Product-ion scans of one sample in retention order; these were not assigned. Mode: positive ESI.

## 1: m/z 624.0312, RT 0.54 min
289.942 1
331.952 2
351.959 1
393.969 3
413.975 2
415.971 2
455.985 2
475.992 3
477.987 4
540.004 11
541.005 2
558.016 4
622.029 100
624.030 2

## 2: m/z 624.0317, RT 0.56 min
289.942 1
331.952 2
351.958 1
393.970 3
413.974 2
415.971 2
455.986 3
475.991 3
477.987 5
540.004 12
541.006 2
558.015 4
622.029 100
624.031 2

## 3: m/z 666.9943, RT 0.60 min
267.157 2
312.931 2
315.185 2
349.985 2
394.325 2
413.973 2
426.781 2
428.495 2
436.835 2
455.996 3
477.994 4
493.100 2
519.985 3
528.660 2
531.626 2
532.754 2
535.837 2
540.001 10
558.010 3
560.337 2
595.741 2
602.032 4
611.972 2
622.026 100
622.136 5
623.027 17
624.030 4
655.939 2

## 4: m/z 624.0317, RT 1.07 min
289.941 1
331.952 2
351.959 2
393.969 3
413.975 2
415.970 2
455.986 2
475.991 3
477.988 5
540.004 11
541.006 1
558.014 4
622.029 100
624.031 2

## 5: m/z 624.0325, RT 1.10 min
289.942 1
331.952 2
351.959 1
393.968 3
413.975 2
415.970 2
455.985 3
475.991 3
477.988 5
540.004 12
541.007 1
558.014 4
622.029 100
624.031 2

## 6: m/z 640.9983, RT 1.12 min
136.064 15
136.115 19
152.052 20
224.047 15
284.154 16
290.929 15
313.205 18
331.211 22
332.997 19
351.959 14
408.852 15
415.964 17
429.842 18
444.718 16
457.008 17
465.135 15
495.987 18
520.001 19
522.981 17
538.007 17
561.990 27
582.015 22
595.566 17
602.020 100
603.038 16
604.145 15
622.025 23
637.973 14

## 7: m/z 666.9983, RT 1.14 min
119.034 3
272.935 3
289.940 3
299.299 2
341.356 3
347.179 2
349.190 3
353.953 2
358.933 3
361.736 3
391.893 2
394.664 3
395.968 3
431.256 2
477.984 4
516.189 2
519.808 2
534.701 3
540.007 12
540.058 3
558.014 5
602.024 3
621.738 3
622.026 100
622.117 4
622.715 3
623.028 21
624.027 3

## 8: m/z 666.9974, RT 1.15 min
136.059 3
212.915 5
216.919 3
241.945 3
269.939 2
271.934 2
289.946 3
340.185 2
346.817 3
351.008 2
356.970 2
379.836 2
393.788 3
413.976 4
454.022 3
477.993 5
478.992 3
506.217 3
520.049 3
540.002 14
602.023 5
602.485 3
622.026 100
623.028 17
624.039 4
626.052 2
629.678 3
666.997 2

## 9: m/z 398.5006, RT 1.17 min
113.963 15
115.958 100
123.999 9
133.972 29
171.950 10
173.024 8
177.016 9
186.193 9
188.020 8
195.007 9
243.936 12
245.933 19
254.928 15
265.944 11
270.001 9
271.930 18
277.964 18
295.189 11
295.972 17
311.942 9
313.940 11
329.959 9
331.955 12
332.933 14
352.933 11
353.949 10
373.961 29
393.961 14

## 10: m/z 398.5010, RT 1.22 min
115.959 100
125.990 17
133.967 21
147.989 10
183.013 9
185.948 12
229.920 30
243.934 10
247.930 17
255.925 9
267.939 11
269.952 9
290.926 19
292.925 11
305.981 10
313.938 11
316.977 9
319.943 10
320.195 15
326.987 9
329.968 19
331.214 10
351.960 12
353.956 16
373.967 10
391.970 20
393.963 12
396.970 12

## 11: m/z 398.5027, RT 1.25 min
113.963 13
115.958 100
117.993 9
133.969 28
138.989 8
158.094 8
168.002 11
185.948 8
202.980 8
207.983 9
228.978 8
245.936 9
247.933 15
252.929 9
254.925 13
272.856 8
287.950 11
292.924 9
295.979 13
309.947 9
313.976 9
336.945 11
351.959 9
355.946 10
373.961 15
393.966 10
394.967 11
395.971 9

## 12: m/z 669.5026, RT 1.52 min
137.079 7
138.091 8
152.057 15
157.103 8
187.109 8
249.108 9
254.141 8
256.164 9
319.211 8
341.237 8
351.971 8
387.224 8
410.961 7
415.986 8
457.349 8
462.977 10
511.000 8
520.271 7
534.095 7
538.321 7
540.004 13
540.045 8
560.210 7
602.023 17
603.022 9
619.851 8
622.025 100
623.027 29

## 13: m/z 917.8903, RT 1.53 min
104.053 11
120.081 16
129.102 100
136.075 40
141.102 10
155.080 14
166.086 15
169.096 9
172.114 32
193.094 11
212.102 21
215.140 10
217.136 92
223.107 15
226.115 22
230.113 20
243.137 11
244.129 9
245.130 16
258.109 15
270.144 12
297.189 12
325.187 15
329.182 9
371.192 11
496.258 12
618.319 15
740.389 12

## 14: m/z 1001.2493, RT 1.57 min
120.083 24
129.102 53
130.061 15
136.074 27
141.102 29
166.086 16
171.112 21
172.112 28
212.105 16
217.135 100
226.114 16
227.101 30
229.140 20
230.111 16
258.134 15
283.151 17
331.161 17
343.195 18
345.138 16
397.172 15
468.240 25
521.274 20
530.279 17
551.643 19
601.300 15
622.023 20
665.843 18
740.380 16

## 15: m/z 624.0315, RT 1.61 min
289.943 1
331.952 2
351.959 1
393.969 3
413.976 2
415.971 2
455.986 3
457.981 1
475.994 3
477.988 6
540.004 13
541.006 2
558.015 5
622.029 100
624.032 2

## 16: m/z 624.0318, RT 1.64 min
289.943 1
331.952 2
351.960 1
393.969 3
413.976 2
415.970 2
455.986 3
475.992 3
477.988 5
540.005 12
541.007 1
558.015 4
622.029 100
624.032 2

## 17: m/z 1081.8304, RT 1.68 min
120.080 88
121.083 25
129.101 100
136.074 25
205.096 18
215.136 37
216.097 24
226.161 19
227.100 18
233.161 20
235.109 18
240.134 18
244.091 17
258.107 18
259.108 20
273.158 24
474.199 18
584.785 19
630.415 18
712.342 18
716.434 31
823.506 39
824.005 26
889.025 28
889.533 23
996.586 21
1038.585 19
1047.598 24

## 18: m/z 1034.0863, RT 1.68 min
101.071 56
120.080 92
129.102 100
130.063 29
136.075 51
143.120 38
169.132 22
188.101 26
199.104 25
216.098 33
225.124 24
228.137 24
259.106 44
261.161 27
277.117 24
299.135 33
329.176 26
340.155 30
365.173 23
620.277 27
630.423 24
716.444 25
716.942 22
824.016 27
889.531 23
939.561 25
940.054 23
997.067 24

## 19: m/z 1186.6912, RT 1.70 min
110.072 34
120.080 93
129.103 100
136.074 73
138.051 36
161.090 28
183.113 49
183.150 34
195.109 28
201.119 34
204.086 43
213.089 29
219.109 32
226.113 29
226.157 30
284.121 56
357.167 34
630.421 30
649.584 29
685.119 31
823.504 37
824.005 39
925.488 31
940.049 32
940.549 28
1047.607 42
1048.102 33
1159.344 29

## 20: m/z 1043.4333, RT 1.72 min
110.069 16
120.080 100
129.101 55
136.077 37
138.053 18
171.111 19
173.126 15
185.160 16
187.137 16
199.109 22
200.141 17
217.134 16
227.100 27
229.082 18
229.116 17
231.094 26
235.109 16
240.136 17
242.151 18
244.093 35
244.131 20
246.108 22
280.171 16
338.177 19
357.139 54
470.215 37
819.506 18
949.568 17

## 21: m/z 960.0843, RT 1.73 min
110.071 42
120.080 97
129.101 100
136.074 44
144.078 26
159.092 46
171.110 26
181.060 28
183.148 46
185.090 25
187.071 31
195.113 26
201.123 38
207.111 25
211.144 24
212.098 27
216.098 29
242.185 24
244.093 28
245.132 30
259.106 41
270.180 30
312.155 26
344.184 31
512.255 27
609.841 24
812.426 25
824.017 35

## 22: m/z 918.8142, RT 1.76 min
102.056 31
120.080 87
129.102 100
132.079 25
136.076 49
152.107 23
159.091 50
185.162 23
197.126 21
198.086 23
200.141 23
201.121 28
203.088 22
215.136 37
217.134 34
227.103 32
241.080 21
242.148 20
251.156 23
261.089 22
269.159 34
270.142 21
274.125 21
302.121 23
323.164 20
357.217 23
430.187 23
444.241 20

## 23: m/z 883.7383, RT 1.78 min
110.071 34
120.080 100
129.101 79
136.076 29
155.081 14
159.088 28
171.111 22
173.127 13
185.167 13
187.071 17
187.146 20
201.121 19
203.115 12
213.089 13
216.094 18
228.132 13
233.162 14
240.133 15
243.136 14
259.106 13
271.137 12
277.118 15
326.168 13
356.141 18
357.192 12
716.430 21
823.515 12
876.489 13

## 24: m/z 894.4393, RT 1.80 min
102.053 37
104.053 22
110.070 30
120.080 95
121.085 21
129.102 100
130.062 21
136.075 94
139.086 24
155.077 21
159.089 32
160.097 22
187.070 21
187.107 27
191.080 24
197.125 28
214.117 23
216.104 28
225.123 22
231.092 30
237.122 21
244.088 29
245.095 22
256.126 33
277.121 37
469.295 22
505.194 23
672.311 27

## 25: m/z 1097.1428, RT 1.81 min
102.054 21
120.082 37
126.055 40
129.064 24
129.101 91
136.072 43
138.055 100
159.092 44
167.084 24
168.064 50
183.152 23
184.105 22
185.090 21
204.085 50
207.108 27
213.086 33
215.136 21
217.134 30
232.123 21
256.086 26
274.093 45
275.095 24
312.156 34
366.138 33
563.273 23
622.019 29
640.353 24
790.365 24

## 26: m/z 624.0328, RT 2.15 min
289.942 1
331.952 2
351.959 1
393.969 4
413.975 2
415.972 2
455.985 3
475.992 3
477.988 4
540.005 12
541.007 1
558.016 3
622.029 100
624.030 3

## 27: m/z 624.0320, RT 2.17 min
289.942 2
331.953 2
351.958 2
393.969 3
413.975 2
415.970 2
455.986 2
475.991 3
477.988 5
540.005 11
541.005 1
558.015 4
622.029 100
624.031 2

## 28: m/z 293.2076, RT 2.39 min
90.100 9
115.963 100
117.959 84
147.120 19
152.028 8
161.092 9
169.019 9
175.112 10
177.090 8
178.124 8
183.003 8
184.939 9
186.931 8
191.941 10
198.011 10
204.923 8
208.892 10
213.937 14
215.175 9
221.875 10
229.952 15
231.871 10
231.901 10
233.882 9
235.872 10
241.189 10
247.966 8
280.977 9

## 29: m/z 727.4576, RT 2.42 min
120.080 8
146.982 9
184.070 12
188.146 8
191.058 10
264.988 8
276.130 8
302.022 10
307.292 7
331.183 10
345.035 8
353.172 8
353.740 9
365.151 8
371.158 8
394.708 8
415.693 8
459.933 8
478.820 10
482.132 9
491.879 7
493.790 7
519.017 8
539.895 8
553.849 9
567.589 9
580.064 8
727.458 100

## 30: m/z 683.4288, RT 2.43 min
143.085 7
186.085 7
196.944 6
200.097 9
201.994 7
215.088 7
229.032 6
235.173 9
249.213 7
273.146 6
285.191 6
322.915 6
330.171 6
340.820 6
345.206 7
398.917 8
399.855 8
446.855 7
461.302 8
466.088 8
474.870 7
505.913 7
560.404 7
565.011 6
583.977 7
594.588 7
636.080 6
683.432 100

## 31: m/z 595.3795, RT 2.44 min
110.073 3
136.064 3
149.028 4
151.108 4
161.019 5
169.042 3
195.079 4
221.023 3
224.854 4
230.119 4
258.968 3
264.884 3
293.182 4
299.003 3
321.959 4
322.997 4
324.167 4
324.883 4
325.177 3
375.737 4
397.739 3
452.795 4
458.830 4
511.274 3
524.770 3
580.332 4
593.570 3
595.378 100

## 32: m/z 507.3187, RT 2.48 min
124.998 7
126.062 7
169.019 9
184.070 8
192.015 7
196.971 7
205.011 7
206.985 7
230.097 7
233.016 8
233.037 7
235.017 7
265.019 8
273.105 8
276.896 7
303.923 8
325.777 7
343.138 8
377.034 7
381.024 7
381.184 11
383.091 7
392.269 9
395.199 8
403.234 7
421.206 12
495.811 7
507.316 100

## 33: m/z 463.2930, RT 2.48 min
127.030 5
130.082 6
130.999 5
136.059 6
149.024 7
185.112 18
188.055 6
189.032 6
190.997 6
194.984 5
261.009 5
261.080 6
269.791 6
271.118 5
279.083 5
292.304 5
299.050 5
301.147 6
302.923 5
323.249 9
327.854 6
332.278 5
337.155 5
343.222 6
347.237 5
373.089 5
453.308 9
463.293 100

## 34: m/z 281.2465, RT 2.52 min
95.086 8
97.101 5
107.082 7
115.963 6
121.100 7
122.031 5
123.118 5
138.987 5
140.114 5
149.022 100
150.029 20
153.123 7
161.989 5
163.149 5
165.912 5
169.982 5
183.889 5
189.014 5
200.868 9
201.049 6
208.884 12
213.885 7
214.896 5
215.875 5
218.865 5
226.894 7
231.897 11
251.910 5

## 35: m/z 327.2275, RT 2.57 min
58.973 15
115.965 25
116.972 14
118.965 17
137.133 12
147.970 14
154.998 12
163.148 14
167.035 13
169.997 12
178.857 13
180.869 12
184.208 17
186.215 13
192.877 16
193.876 18
198.087 17
215.893 14
217.880 22
220.865 17
221.876 17
230.863 13
233.900 21
238.880 19
240.871 13
251.906 20
261.881 12
327.229 100

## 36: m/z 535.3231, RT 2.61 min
107.084 10
184.885 10
191.173 12
199.019 10
227.102 12
230.925 9
231.983 9
233.803 12
256.922 9
261.113 11
270.953 10
281.187 9
281.978 9
284.011 9
287.108 12
287.792 8
302.834 9
312.155 9
319.161 12
319.229 9
352.948 9
360.732 9
404.763 11
431.133 9
440.720 9
464.279 9
506.973 12
535.323 100

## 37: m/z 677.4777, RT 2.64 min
52.058 6
137.060 7
184.988 6
216.139 6
252.086 6
273.182 8
276.071 6
302.893 6
305.247 15
320.950 6
340.934 6
349.226 7
349.268 11
351.248 53
352.246 9
395.273 7
409.161 6
410.135 7
412.021 6
416.285 6
479.234 6
479.325 6
487.221 7
515.291 6
538.957 6
551.564 7
602.758 6
677.478 100

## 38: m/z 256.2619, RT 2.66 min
115.963 28
117.958 16
128.960 12
155.050 14
157.014 13
158.109 11
158.975 11
166.981 17
167.086 11
168.005 13
170.993 14
172.167 11
175.108 12
178.979 11
183.119 13
189.000 11
189.995 15
192.869 11
194.876 13
196.122 11
203.020 12
203.886 30
214.214 12
215.892 14
216.890 11
230.885 15
239.060 13
256.261 100

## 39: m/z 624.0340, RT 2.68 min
289.941 1
331.953 2
351.960 1
353.953 1
393.970 4
413.976 2
415.973 2
455.988 3
475.994 3
477.989 6
540.006 13
541.009 2
558.016 5
622.030 100
624.033 3

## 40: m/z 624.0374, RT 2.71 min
269.937 1
289.945 1
331.956 2
351.961 2
353.958 1
393.972 3
413.978 2
415.975 2
455.990 2
457.987 1
475.996 3
477.992 5
540.009 12
541.012 2
558.018 4
622.034 100
624.035 3

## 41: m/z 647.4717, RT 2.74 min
113.142 5
142.030 5
148.072 4
162.910 5
175.147 4
190.903 4
210.941 7
281.826 4
288.148 8
291.165 4
302.145 4
321.253 9
327.873 4
337.236 5
339.708 5
363.253 4
370.280 5
378.762 8
393.286 4
402.274 5
407.309 5
445.136 4
466.898 4
537.015 4
626.430 4
643.107 4
644.110 5
647.470 100

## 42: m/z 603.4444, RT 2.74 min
130.916 2
132.992 4
158.118 3
162.902 3
169.944 3
178.061 2
191.169 3
233.167 2
245.030 3
273.144 3
282.317 3
301.140 6
302.193 3
331.399 3
335.118 2
355.075 3
399.122 2
409.888 2
425.045 3
430.740 3
436.194 2
467.659 2
481.742 2
498.890 3
533.686 3
546.291 3
592.127 3
603.444 100

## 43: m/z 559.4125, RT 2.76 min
169.026 3
184.885 2
189.128 3
235.041 2
250.022 2
251.041 3
266.007 3
266.033 2
284.807 2
287.234 3
298.222 2
324.971 3
330.170 2
339.235 2
352.245 2
358.217 3
363.768 2
386.746 2
388.198 2
425.276 2
426.981 3
446.135 2
505.665 2
509.665 3
522.975 2
545.593 2
556.582 2
559.412 100

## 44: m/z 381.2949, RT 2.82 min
79.954 36
95.083 37
100.083 39
109.105 47
125.002 36
125.095 37
133.098 36
135.114 39
170.993 34
184.980 37
195.162 40
201.127 34
207.068 34
208.200 33
208.986 33
214.251 76
226.221 51
237.113 37
240.057 47
272.172 33
283.106 34
295.128 33
303.304 51
321.313 57
338.341 100
339.234 53
369.161 37
381.295 51

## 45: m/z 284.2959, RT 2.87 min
93.061 32
98.961 16
109.075 17
115.965 39
116.976 18
127.081 19
134.097 48
135.970 15
145.099 18
151.009 16
158.153 18
162.059 15
174.098 17
192.874 18
210.887 31
211.138 24
211.886 26
215.892 26
220.865 18
227.868 17
228.902 23
233.899 32
234.898 27
235.889 23
238.882 21
241.133 15
282.224 53
284.297 100

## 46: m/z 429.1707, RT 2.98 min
89.074 31
109.101 30
116.969 30
121.973 44
135.119 37
146.000 30
146.912 34
151.146 34
162.055 45
170.041 42
179.982 33
187.043 44
187.064 39
190.026 32
200.069 31
217.013 38
220.137 37
248.213 31
251.043 30
287.179 31
315.197 30
326.803 34
339.186 30
349.265 34
386.065 34
388.181 32
415.149 100
416.159 85

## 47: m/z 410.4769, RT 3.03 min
100.956 6
113.001 6
126.008 7
131.002 7
143.966 6
162.909 8
163.156 8
169.027 6
184.073 12
184.889 7
187.044 8
189.099 7
208.973 8
209.206 6
214.259 25
215.258 6
223.112 6
228.017 6
234.903 6
242.285 18
259.178 6
263.139 6
293.235 7
301.061 7
332.340 7
369.295 6
384.159 6
410.478 100

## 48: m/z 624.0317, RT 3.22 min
287.946 1
289.942 1
331.950 1
351.962 1
353.956 2
393.969 3
413.975 2
415.973 2
455.986 2
475.992 3
477.987 4
540.004 12
541.006 2
558.015 3
559.014 1
622.029 100
624.033 3

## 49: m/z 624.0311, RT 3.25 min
289.941 2
290.926 1
329.954 1
331.954 2
349.961 1
393.970 3
413.974 2
415.972 1
455.984 4
475.992 4
477.989 5
540.004 13
541.005 2
558.017 4
622.029 100
624.032 3

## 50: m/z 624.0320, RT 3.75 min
269.935 1
289.941 1
331.954 1
351.957 1
373.964 1
393.970 4
413.974 2
415.971 2
455.986 3
475.991 4
477.989 5
540.005 13
541.006 2
558.014 5
622.029 100
624.031 2

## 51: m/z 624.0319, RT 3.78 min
289.942 1
331.952 2
351.958 1
393.970 3
413.975 2
415.970 2
455.985 3
475.992 3
477.989 5
540.005 13
541.008 2
558.015 4
622.029 100
624.034 2

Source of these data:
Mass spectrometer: maXis
Run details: method: aqueous extract, maXis; run type: blank
Data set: Human dataset
Tags: Human, Gastrointestinal tract
